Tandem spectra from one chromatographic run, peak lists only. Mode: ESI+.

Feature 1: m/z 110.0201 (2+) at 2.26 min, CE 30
68.9934 7
77.9987 100
78.5002 5
82.9965 3
87.0040 82
87.5054 4
88.0042 4
89.5067 41
90.0081 3
98.5119 26
99.0136 2
99.5122 3
113.9636 35
131.9742 9

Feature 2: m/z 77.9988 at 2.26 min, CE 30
46.1328 89
56.0705 93
77.9988 100

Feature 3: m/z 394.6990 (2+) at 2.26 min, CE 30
86.0601 100
86.0963 39
143.0825 13
143.1179 83
171.0770 9
234.1239 11
245.1256 14
309.6464 95
310.1482 28
448.2165 14
505.2354 82
506.2397 12
618.2848 59
619.2895 13

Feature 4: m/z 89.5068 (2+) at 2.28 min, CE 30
42.0339 16
44.0495 6
57.4859 2
68.9934 11
77.9988 100
78.5003 6
82.9966 16
87.0041 72
87.5058 5
89.5069 7
98.5119 4
113.9637 59
114.9660 2
131.9743 7

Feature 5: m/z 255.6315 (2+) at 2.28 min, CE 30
69.0336 30
70.0652 100
85.0285 25
86.0965 44
97.0286 16
110.0713 32
116.0708 83
127.0389 40
129.1022 15
156.0767 20
166.0619 28
234.1242 31
251.1507 41
329.1618 16

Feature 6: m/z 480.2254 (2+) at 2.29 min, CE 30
101.0709 58
129.0660 54
129.1023 54
145.0610 18
173.0559 44
186.1240 16
244.0927 29
294.6550 24
299.1716 61
414.1983 29
418.2299 14
570.2902 13
588.2995 100
589.3012 23

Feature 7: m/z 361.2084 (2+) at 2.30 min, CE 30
86.0965 100
131.1181 24
141.1023 13
169.0973 6
213.0863 5
225.1235 12
230.1138 18
231.0977 11
242.1497 24
248.1243 9
343.1989 4
497.2841 4
554.3045 16
625.3418 18

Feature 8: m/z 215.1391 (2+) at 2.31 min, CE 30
70.0652 27
72.0808 47
84.0807 3
86.0964 13
116.0706 100
127.0865 2
129.1020 4
147.1125 2
155.0825 1
157.1337 4
187.1443 4
197.0918 4
215.1390 21
244.1652 2

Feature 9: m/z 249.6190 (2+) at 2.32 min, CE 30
70.0652 18
86.0965 100
88.0393 8
88.0758 18
110.0714 12
132.1018 9
167.0928 10
178.0612 12
195.0854 23
217.6109 10
263.1503 13
310.1147 13
338.1097 12
367.1357 10

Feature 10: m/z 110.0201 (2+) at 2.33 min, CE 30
68.9935 7
77.9988 100
78.5004 5
82.9966 3
87.0040 80
87.5054 5
88.0043 4
89.5067 42
90.0082 3
98.5120 26
99.5122 2
110.0200 3
113.9637 36
131.9742 9

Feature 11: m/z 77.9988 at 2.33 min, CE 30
45.7534 44
57.0920 50
61.0118 44
69.6600 47
77.9988 100

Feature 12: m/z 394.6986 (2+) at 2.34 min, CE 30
86.0600 88
86.0964 38
143.0817 15
143.1179 82
171.0765 7
171.1134 8
245.1236 13
309.6458 100
310.1469 32
448.2163 21
505.2357 76
506.2361 13
618.2855 63
619.2878 14

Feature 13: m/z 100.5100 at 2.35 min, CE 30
100.0396 1
100.0757 100

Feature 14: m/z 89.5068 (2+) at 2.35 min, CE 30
42.0339 18
44.0495 8
68.9935 9
77.9988 100
78.5006 4
82.9966 11
87.0041 73
87.5053 3
89.5068 6
98.5119 4
113.9637 56
114.9656 2
122.9636 2
131.9741 7

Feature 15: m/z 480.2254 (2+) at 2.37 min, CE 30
101.0710 69
129.0661 56
129.1021 56
145.0606 18
173.0554 38
186.1235 18
244.0930 29
294.6524 31
299.1715 56
414.1964 30
418.2327 19
570.2867 21
588.2990 100
589.3019 23

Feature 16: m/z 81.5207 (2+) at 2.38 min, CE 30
42.0338 13
49.4995 23
53.0386 11
56.9648 40
58.5046 44
61.0074 51
62.9900 8
63.3810 7
67.5099 35
70.0126 93
79.0179 100
79.0539 7
81.5208 8
88.0231 16

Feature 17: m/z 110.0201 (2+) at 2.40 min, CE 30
68.9935 7
77.9988 100
78.5002 6
82.9966 3
87.0041 82
87.5053 5
88.0043 4
89.5068 42
90.0084 3
98.5120 26
99.0135 2
99.5122 3
113.9637 35
131.9742 9

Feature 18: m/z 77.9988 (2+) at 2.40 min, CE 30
41.0230 46
44.8902 47
46.2637 44
87.0041 100
94.1153 51
94.8077 55
113.9631 84
124.0057 48

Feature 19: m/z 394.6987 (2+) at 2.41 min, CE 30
86.0601 83
86.0965 37
143.0818 11
143.1180 80
171.0768 8
171.1130 9
245.1241 9
309.6460 100
310.1472 22
448.2162 17
505.2366 73
506.2415 13
618.2844 63
619.2905 14

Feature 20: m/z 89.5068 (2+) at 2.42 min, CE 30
42.0338 19
44.0495 9
68.9935 10
77.9988 100
78.5002 5
82.9965 14
87.0041 69
87.5052 5
89.5069 7
98.0144 2
98.5119 4
113.9637 61
114.9659 2
131.9745 7

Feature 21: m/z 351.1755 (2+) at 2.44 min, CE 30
86.0601 9
86.0963 9
101.0709 13
129.0661 7
129.1025 14
143.1177 15
186.1242 6
189.1230 13
221.1288 12
266.1299 6
267.1338 100
286.6564 10
297.1446 12
315.1552 27

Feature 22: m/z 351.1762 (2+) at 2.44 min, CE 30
84.0811 5
86.0601 6
86.0966 7
101.0711 9
129.1023 11
143.1179 14
186.1246 5
189.1237 15
221.1279 14
267.1339 100
286.6546 9
297.1452 10
315.1552 29
475.2508 6

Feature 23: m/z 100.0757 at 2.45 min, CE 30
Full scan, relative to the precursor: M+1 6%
100.0397 1
100.0757 100

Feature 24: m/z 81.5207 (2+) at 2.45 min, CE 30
42.0339 19
48.9571 8
49.4993 31
53.0386 11
56.9648 36
58.5046 45
61.0073 20
62.9900 8
67.5099 40
70.0126 100
76.6109 7
79.0178 93
79.0542 10
88.0229 8

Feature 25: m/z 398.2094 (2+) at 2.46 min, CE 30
155.0814 23
171.0769 13
182.0808 20
187.1078 100
189.0872 48
197.1037 14
217.0822 25
244.1295 15
341.1823 14
427.2411 39
455.2371 35
581.3159 35
609.3101 62
610.3113 18

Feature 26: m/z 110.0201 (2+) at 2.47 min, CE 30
68.9935 7
77.9988 100
78.5002 5
82.9966 3
87.0041 84
87.5054 5
88.0043 5
89.5068 40
90.0084 3
98.5120 28
99.5123 3
110.0201 2
113.9637 34
131.9742 9

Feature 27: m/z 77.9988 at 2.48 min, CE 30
41.0582 71
43.8241 65
46.1174 60
50.5289 69
51.7552 73
77.9988 100

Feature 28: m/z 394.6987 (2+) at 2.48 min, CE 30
86.0601 81
86.0965 34
143.0816 12
143.1179 72
171.0765 8
171.1125 9
245.1246 14
309.6459 100
310.1469 21
448.2157 17
505.2368 67
506.2400 12
618.2845 59
619.2867 13

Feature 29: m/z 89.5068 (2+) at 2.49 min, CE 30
42.0338 17
44.0495 10
68.9935 10
77.9988 100
78.5003 6
82.9966 12
87.0041 70
87.5056 3
89.5068 6
96.0097 1
98.5120 3
113.9637 58
114.9657 2
131.9743 8

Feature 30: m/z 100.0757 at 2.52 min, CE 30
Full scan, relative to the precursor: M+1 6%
100.0393 1
100.0757 100

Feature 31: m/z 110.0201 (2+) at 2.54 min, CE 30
68.9934 7
77.9988 100
78.5003 5
82.9965 3
87.0040 90
87.5054 5
88.0042 4
89.5067 42
90.0084 3
98.5120 27
99.5123 3
110.0201 3
113.9636 32
131.9742 9

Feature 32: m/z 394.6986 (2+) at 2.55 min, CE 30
86.0600 85
86.0964 34
143.0813 11
143.1178 75
171.1127 8
245.1246 13
300.6407 8
309.6457 100
310.1471 23
448.2148 15
505.2364 69
506.2393 11
618.2840 56
619.2855 11

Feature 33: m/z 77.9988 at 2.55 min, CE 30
44.2945 100

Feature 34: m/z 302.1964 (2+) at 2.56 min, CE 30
70.0651 3
72.0808 13
84.0442 3
84.0809 8
85.0647 3
86.0598 3
86.0965 24
129.1028 9
145.0499 3
162.0760 21
189.1229 4
202.1073 65
215.1389 3
302.1966 100

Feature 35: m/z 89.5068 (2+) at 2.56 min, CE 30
42.0339 17
44.0495 10
68.9934 10
77.9988 100
78.5006 5
82.9965 11
86.5055 1
87.0040 70
87.5053 3
89.5066 5
96.0093 2
98.5119 4
113.9637 55
131.9741 6

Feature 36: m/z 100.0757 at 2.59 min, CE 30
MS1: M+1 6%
100.0757 100

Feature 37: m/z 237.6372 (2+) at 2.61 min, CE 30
60.0444 25
70.0650 43
72.0809 85
84.0809 27
86.0964 100
129.1021 22
159.1126 22
175.1191 41
192.1022 35
226.9376 20
255.1091 26
288.2028 68
290.1467 97
403.2285 95

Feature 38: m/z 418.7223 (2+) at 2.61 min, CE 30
102.0552 11
127.0866 100
141.1025 11
155.0813 74
226.1191 20
229.1177 9
255.1465 11
283.1404 12
329.1933 13
554.3031 28
611.3251 73
612.3278 21
682.3631 89
683.3622 26

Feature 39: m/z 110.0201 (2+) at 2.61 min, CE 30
68.9934 5
77.9987 99
78.5002 5
78.9989 3
87.0040 100
87.5053 5
88.0042 7
89.5067 38
90.0083 3
98.5119 27
99.5122 4
110.0200 3
113.9636 27
131.9742 10

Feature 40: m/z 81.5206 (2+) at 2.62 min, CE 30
41.9292 7
42.0339 14
49.4994 11
53.0388 11
56.9649 42
58.5046 54
61.0072 33
62.9900 13
67.5098 39
70.0127 77
77.5170 7
79.0179 100
88.0230 8
90.5256 9

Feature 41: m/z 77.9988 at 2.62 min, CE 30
46.0240 79
46.7374 85
68.0530 94
69.6813 85
77.9987 100

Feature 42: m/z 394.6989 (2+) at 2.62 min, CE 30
86.0600 78
86.0964 28
120.0806 25
143.0813 11
143.1180 78
235.1085 11
245.1251 15
309.6456 100
310.1465 28
448.2127 19
505.2372 67
506.2374 12
618.2820 59
619.2866 14

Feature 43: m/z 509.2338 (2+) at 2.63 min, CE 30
145.0614 15
147.0766 20
201.1243 17
294.6403 17
345.1881 19
442.2057 32
489.2426 17
586.2584 41
588.2736 94
589.2769 19
675.3030 37
714.3182 22
732.3260 100
733.3358 26

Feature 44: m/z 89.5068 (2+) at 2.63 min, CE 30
42.0339 14
44.0495 13
68.9935 7
77.9988 100
78.5003 5
82.9966 12
87.0041 75
87.5052 3
89.5069 6
96.0091 2
98.5120 4
113.9637 47
122.9641 1
131.9742 8

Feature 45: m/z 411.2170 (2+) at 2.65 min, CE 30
86.0602 5
86.0966 3
127.0866 76
128.0901 3
129.1024 6
155.0813 28
171.0766 4
244.1298 5
266.1135 21
382.7056 4
497.2837 8
554.3062 12
667.3529 100
668.3576 25

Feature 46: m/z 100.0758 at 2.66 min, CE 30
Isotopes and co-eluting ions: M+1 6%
100.0392 1
100.0757 100

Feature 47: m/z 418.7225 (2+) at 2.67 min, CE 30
127.0866 100
141.1022 10
155.0816 78
208.1081 10
226.1186 16
255.1448 9
277.6562 8
329.1931 14
554.3052 39
555.3079 9
611.3262 65
612.3298 21
682.3632 82
683.3644 27

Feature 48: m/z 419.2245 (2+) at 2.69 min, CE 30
127.0866 100
141.1023 11
155.0815 82
208.1081 12
226.1186 21
255.1456 10
277.6558 9
329.1932 15
554.3048 36
555.3069 13
611.3262 77
612.3283 26
682.3631 90
683.3657 36

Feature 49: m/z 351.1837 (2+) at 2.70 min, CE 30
86.0600 87
86.0964 62
101.0710 19
129.1024 13
143.1180 100
171.1128 13
232.1404 12
266.1298 83
266.6324 21
267.1340 82
315.1556 21
418.2046 64
531.2528 68
532.2542 15

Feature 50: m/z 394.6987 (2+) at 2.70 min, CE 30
86.0601 86
86.0964 37
129.1024 26
143.0819 12
143.1180 84
171.1133 8
245.1238 15
309.6458 100
310.1472 27
448.2146 16
505.2364 68
506.2410 11
618.2851 61
619.2849 13

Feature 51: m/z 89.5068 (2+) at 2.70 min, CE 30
42.0338 16
44.0495 12
68.9934 8
77.5006 2
77.9988 100
78.4999 3
82.9966 11
87.0041 74
87.5061 4
89.5068 9
96.0097 2
98.5120 5
113.9637 52
131.9740 7

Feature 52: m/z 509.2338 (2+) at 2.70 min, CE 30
127.0505 17
145.0611 17
173.0555 13
294.6405 22
345.1873 19
442.2040 23
489.2409 19
586.2587 36
588.2736 98
589.2764 17
675.3063 25
714.3172 16
732.3277 100
733.3239 27

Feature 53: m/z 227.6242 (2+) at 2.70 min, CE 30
69.0699 11
70.0651 27
84.0444 13
86.0964 100
100.1119 12
110.0712 35
116.0706 30
181.0958 10
195.0877 28
209.0903 20
263.1501 19
266.1243 13
294.1208 13
323.1451 12

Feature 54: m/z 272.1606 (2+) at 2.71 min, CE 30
60.0445 20
70.0652 100
72.0808 56
86.0965 83
110.0712 14
116.0705 23
129.1023 22
143.1179 40
169.1336 66
173.0920 28
197.1287 25
215.1396 19
244.1653 22
272.1626 23

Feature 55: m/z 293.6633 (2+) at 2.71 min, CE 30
70.0652 100
72.0808 27
84.0808 37
86.0965 10
118.0862 7
120.0808 21
129.1022 33
186.1238 9
191.1181 6
215.1392 8
297.1555 6
343.1625 6
354.1767 5
372.1883 17

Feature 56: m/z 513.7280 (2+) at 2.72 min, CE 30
129.0660 6
143.0817 11
147.0769 9
155.0821 8
171.0763 34
242.1137 6
260.1241 100
261.1267 7
339.1674 13
454.1948 14
467.2247 8
528.2397 8
542.2230 8
639.2778 16

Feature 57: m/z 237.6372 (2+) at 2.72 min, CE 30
70.0652 24
72.0808 23
84.0445 17
86.0965 100
102.0550 13
129.1021 24
141.0659 20
159.0769 18
175.1191 17
268.1398 16
286.1508 11
288.2027 31
304.1614 14
417.2471 17

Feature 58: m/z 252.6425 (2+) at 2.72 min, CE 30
60.0444 100
70.0288 15
70.0652 11
84.0808 8
86.0964 29
110.0710 11
120.0806 9
175.1189 8
189.0863 9
286.1504 16
288.2033 25
304.1614 25
399.2348 13
417.2455 29

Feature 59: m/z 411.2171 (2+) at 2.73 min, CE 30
86.0600 6
127.0866 95
128.0904 4
155.0816 31
171.0766 4
249.1454 4
334.1787 3
382.7058 4
396.1875 3
497.2834 9
554.3058 14
650.3270 7
667.3530 100
668.3552 31

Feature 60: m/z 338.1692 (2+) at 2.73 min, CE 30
84.0444 97
86.0964 34
102.0549 100
130.0498 70
148.0605 74
241.0819 29
241.1290 12
269.1243 12
286.1512 61
371.2400 65
372.2448 12
399.2355 46
500.2821 44
528.2778 20

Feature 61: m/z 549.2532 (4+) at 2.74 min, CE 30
155.0814 38
171.0765 22
186.1237 23
268.1288 7
314.6561 12
396.2241 8
531.2499 8
593.2767 9
623.2884 14
628.3052 100
629.3096 37
813.4224 15
886.4002 9
1070.5219 8

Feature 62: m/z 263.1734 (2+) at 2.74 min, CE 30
70.0652 45
72.0808 6
84.0807 14
86.0964 100
120.0811 6
126.0552 6
129.1021 11
147.1119 12
157.1335 63
171.1129 6
226.1545 11
244.1656 58
245.1693 7
341.2184 34

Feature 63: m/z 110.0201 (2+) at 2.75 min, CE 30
68.9935 7
77.9988 100
78.5003 5
87.0040 83
87.5054 5
88.0042 5
89.5067 45
90.0084 4
90.5069 2
98.5120 26
99.5122 3
110.0199 3
113.9637 31
131.9742 9

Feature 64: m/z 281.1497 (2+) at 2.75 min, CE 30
70.0288 1
70.0652 2
72.0808 100
84.0808 2
86.0963 6
120.0811 1
122.0709 1
123.0793 2
129.1023 4
136.0757 6
165.0547 6
182.0811 22
235.1447 1
281.1499 4

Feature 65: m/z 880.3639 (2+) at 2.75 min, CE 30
171.0764 66
258.1084 81
300.1186 49
658.7799 93
659.2805 51
710.3576 49
774.3570 100
787.3315 53
838.4172 62
902.4156 72
953.4414 52
1017.4413 66
1252.5557 78
1316.5553 65

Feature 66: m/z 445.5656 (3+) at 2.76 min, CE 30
155.0816 54
231.0981 26
244.1654 35
245.1132 39
276.1186 19
301.1879 37
555.2894 45
555.7896 29
590.8076 100
591.3093 70
591.8069 17
639.3447 30
852.4330 18
937.4475 28

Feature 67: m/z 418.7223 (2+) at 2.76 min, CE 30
127.0866 100
141.1024 11
155.0815 88
208.1078 10
226.1187 18
277.6564 13
329.1929 16
390.2110 10
554.3054 46
555.3087 10
611.3259 86
612.3295 22
682.3636 100
683.3657 27

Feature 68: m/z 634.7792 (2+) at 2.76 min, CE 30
143.0814 14
147.0765 10
171.0765 33
226.1189 10
242.1134 8
260.1242 100
261.1267 8
301.1150 5
340.1607 6
357.1401 7
431.1894 11
451.1934 19
542.2204 20
709.3276 5

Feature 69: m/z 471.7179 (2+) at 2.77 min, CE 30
101.0709 33
127.0867 15
129.1024 32
147.0765 44
173.0923 16
244.1296 20
299.1696 15
363.1642 22
458.1996 17
610.2604 21
628.2680 100
629.2720 21
768.3611 24
796.3593 17

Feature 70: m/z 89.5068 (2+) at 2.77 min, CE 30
42.0339 14
44.0495 18
68.9935 8
77.5005 2
77.9988 100
78.5000 4
82.9965 11
87.0041 73
87.5060 4
89.5068 7
96.0090 2
98.5121 6
113.9637 49
131.9744 8

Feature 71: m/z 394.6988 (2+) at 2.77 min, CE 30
84.0808 15
86.0600 81
86.0964 44
129.1023 12
143.0814 11
143.1179 76
245.1241 12
309.6457 100
310.1472 19
448.2149 15
505.2361 68
506.2394 13
618.2842 60
619.2883 15

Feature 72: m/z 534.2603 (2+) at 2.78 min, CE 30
127.0867 91
129.1023 56
155.0815 100
186.1239 33
191.0659 22
226.1185 36
283.1404 26
354.2135 15
376.1838 16
544.2731 18
601.2923 22
785.3748 27
842.4050 32
913.4407 24

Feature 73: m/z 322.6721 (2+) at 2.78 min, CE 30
70.0651 19
86.0600 67
86.0964 62
129.1025 10
143.1178 100
171.0761 10
171.1132 10
175.1189 25
237.6187 67
238.1198 11
361.1828 39
457.2031 11
474.2303 65
475.2336 13

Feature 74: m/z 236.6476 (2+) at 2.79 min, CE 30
60.0445 9
70.0652 30
72.0809 7
84.0806 8
86.0601 7
86.0964 62
87.0552 8
120.0808 100
129.1022 12
173.1284 71
175.1190 36
255.1448 5
272.1716 52
273.1735 5

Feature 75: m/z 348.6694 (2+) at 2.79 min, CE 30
84.0444 34
86.0600 20
86.0964 36
90.0550 76
101.0709 21
127.0865 96
147.0764 66
148.0605 18
155.0814 67
171.0767 16
173.1284 100
201.1235 26
268.1294 19
325.1509 36

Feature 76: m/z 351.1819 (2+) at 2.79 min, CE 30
86.0601 58
86.0964 37
143.1179 60
171.1123 8
189.1234 12
221.1283 9
266.1297 52
266.6313 9
267.1339 100
297.1452 8
315.1547 20
418.2048 43
531.2520 39
532.2554 10

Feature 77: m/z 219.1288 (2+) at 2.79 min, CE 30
70.0652 24
72.0808 3
86.0964 100
87.0995 4
110.0713 28
120.0808 13
156.0768 82
157.0807 3
157.1335 50
166.0612 7
235.1189 40
236.1219 4
251.1500 3
253.1294 24

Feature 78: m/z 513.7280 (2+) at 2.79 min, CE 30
127.0866 12
129.1025 18
143.0814 16
147.0767 14
155.0815 11
171.0765 38
244.1292 11
260.1241 100
339.1669 13
454.1932 14
467.2253 10
528.2431 13
639.2742 21
782.3629 9

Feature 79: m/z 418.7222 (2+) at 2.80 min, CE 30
127.0866 100
141.1024 13
155.0815 82
208.1077 13
226.1186 21
277.6565 10
329.1934 25
458.2389 9
554.3046 32
555.2972 20
611.3256 56
612.3188 31
682.3636 59
683.3561 38

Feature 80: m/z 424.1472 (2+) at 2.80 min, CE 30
101.0709 25
102.0549 60
120.0808 68
130.0499 100
147.0764 58
165.1022 21
241.0818 29
259.1088 15
276.1345 29
310.1023 11
328.1237 14
345.1557 27
421.1358 10
474.1982 12

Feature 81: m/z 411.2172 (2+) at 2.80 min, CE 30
86.0599 6
127.0865 92
128.0908 4
129.1027 3
155.0814 34
171.0765 4
249.1445 4
334.1801 6
382.7053 4
497.2844 10
554.3052 14
650.3276 7
667.3521 100
668.3541 30

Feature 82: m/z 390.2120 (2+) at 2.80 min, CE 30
127.0866 100
141.1022 12
155.0815 85
208.1077 12
226.1184 21
255.1447 13
312.1667 12
400.2299 11
497.2833 46
498.2871 10
554.3044 79
555.3074 19
625.3414 89
626.3450 24

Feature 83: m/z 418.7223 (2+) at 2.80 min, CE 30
127.0866 100
155.0815 87
208.1079 11
226.1181 19
329.1930 30
458.2374 14
554.3051 18
555.2919 29
611.3271 37
612.3152 38
613.3166 10
682.3637 44
683.3522 54
684.3520 15

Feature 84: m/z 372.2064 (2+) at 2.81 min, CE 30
84.0808 7
86.0601 7
86.0965 31
101.0710 59
129.0659 43
129.1022 9
155.0815 10
204.1343 13
228.0978 7
261.1557 9
374.2035 100
375.2068 15
544.3096 9
615.3459 8

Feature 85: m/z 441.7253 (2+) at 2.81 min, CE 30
127.0866 19
141.1020 32
155.0816 19
169.0971 22
242.1136 25
244.1290 41
369.6985 26
405.1659 14
413.2628 17
513.2785 48
570.2997 100
571.3013 27
641.3373 80
642.3378 17

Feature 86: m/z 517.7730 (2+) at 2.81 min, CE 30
127.0866 16
129.1023 23
147.1132 13
155.0817 12
244.1656 34
301.1869 30
517.7726 100
566.2684 29
639.3478 19
706.3635 30
734.3606 15
763.3834 19
791.3790 41
792.3830 13

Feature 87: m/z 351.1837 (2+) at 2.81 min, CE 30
86.0600 87
86.0964 56
130.0500 11
143.1179 100
147.0765 20
266.1297 87
266.6308 15
267.1339 61
315.1546 13
361.1834 12
418.2044 64
514.2258 12
531.2524 67
532.2552 15

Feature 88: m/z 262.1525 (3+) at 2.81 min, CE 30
84.0444 100
86.0964 90
112.0869 25
143.1179 26
175.1190 24
185.1034 17
243.1507 43
243.6522 12
272.1714 9
299.6928 24
328.2036 45
328.7052 18
329.1933 33
468.2680 13

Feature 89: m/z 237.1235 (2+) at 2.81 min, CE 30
68.0497 2
69.0698 1
70.0652 5
72.0808 3
84.0807 1
86.0601 13
86.0964 16
120.0808 100
129.1022 5
173.1284 7
175.1187 6
237.1234 4
272.1715 5
361.1820 5

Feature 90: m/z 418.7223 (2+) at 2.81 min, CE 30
127.0867 100
155.0815 83
226.1188 19
255.1443 12
283.1404 11
329.1932 29
458.2377 12
554.3044 18
555.2929 24
611.3271 34
612.3137 36
682.3640 31
683.3522 49
684.3524 12

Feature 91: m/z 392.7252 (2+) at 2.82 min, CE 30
84.0444 15
86.0964 41
102.0549 21
112.0870 13
175.1188 16
328.2032 34
328.7057 12
329.1935 31
383.7194 25
384.2168 15
392.7249 100
468.2672 21
495.2673 10
638.3740 13

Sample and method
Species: Lacticaseibacillus casei
Acquired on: Thermo Orbitrap Exploris 120
Material: bacterial cells
Dose: 1.5 mM
Time: 2 hours
Method: positive ion mode, reversed phase
Medium: MRS
Genotype: evolved strain
Treatment: hydrogen peroxide oxidative stress
Dataset: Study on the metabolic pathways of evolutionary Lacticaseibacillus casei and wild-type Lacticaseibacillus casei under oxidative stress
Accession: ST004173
